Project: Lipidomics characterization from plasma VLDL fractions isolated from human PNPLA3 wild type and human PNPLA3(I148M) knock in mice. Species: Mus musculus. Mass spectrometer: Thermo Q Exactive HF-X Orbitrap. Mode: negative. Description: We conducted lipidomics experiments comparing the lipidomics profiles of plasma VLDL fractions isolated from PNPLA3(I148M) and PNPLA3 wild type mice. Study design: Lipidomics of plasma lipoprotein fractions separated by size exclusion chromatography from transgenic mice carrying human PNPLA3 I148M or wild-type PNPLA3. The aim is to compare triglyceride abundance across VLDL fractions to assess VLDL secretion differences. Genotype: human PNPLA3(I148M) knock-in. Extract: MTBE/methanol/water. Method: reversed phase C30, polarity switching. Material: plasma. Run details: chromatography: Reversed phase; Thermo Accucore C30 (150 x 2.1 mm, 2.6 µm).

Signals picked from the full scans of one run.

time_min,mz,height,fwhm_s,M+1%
25.38,430.9283,2.5e5,6,-
25.38,446.9061,2.2e5,10,-
25.39,226.9658,1.2e6,7,14
25.39,242.9436,8.9e5,8,-
25.39,362.8759,3.5e5,11,36
25.39,249.0416,3.3e5,5,-
25.42,299.9193,5.7e5,9,-
25.42,254.9910,5.5e5,7,-
25.42,260.9163,2.2e5,8,-
25.42,367.9070,2.1e5,11,-
25.44,235.9261,6.3e6,6,5
25.44,249.9767,5.9e6,1217,4
25.44,231.9316,3.2e6,5,-
25.44,352.8541,1.1e6,4,-
25.44,225.8971,8.0e5,5,-
25.44,539.7877,8.0e5,4,-
25.44,348.8596,7.0e5,4,-
25.44,500.7849,5.3e5,4,-
25.44,239.9495,5.2e5,5,-
25.44,233.9305,5.1e5,5,-
25.44,303.9139,4.0e5,6,-
25.44,215.8682,4.0e5,5,-
25.44,232.9314,3.7e5,5,-
25.44,390.8707,3.4e5,5,26
25.44,557.8340,3.4e5,5,-
25.44,511.7930,3.3e5,4,-
25.44,317.9656,3.1e5,5,-
25.44,227.8940,3.0e5,6,-
25.44,247.9832,2.5e5,4,-
25.44,207.9309,2.4e5,7,-
25.44,502.7804,2.0e5,4,-
25.45,257.9393,5.1e5,10,-
25.45,212.9106,2.8e5,5,-
25.45,222.8781,2.2e5,5,-
25.45,469.7814,2.0e5,5,-
25.48,248.9615,1.9e6,19,-
25.50,471.9435,3.6e5,10,-
25.62,248.8981,3.8e5,18,-
25.66,225.8972,9.8e5,4,-
25.66,215.8683,5.9e5,4,-
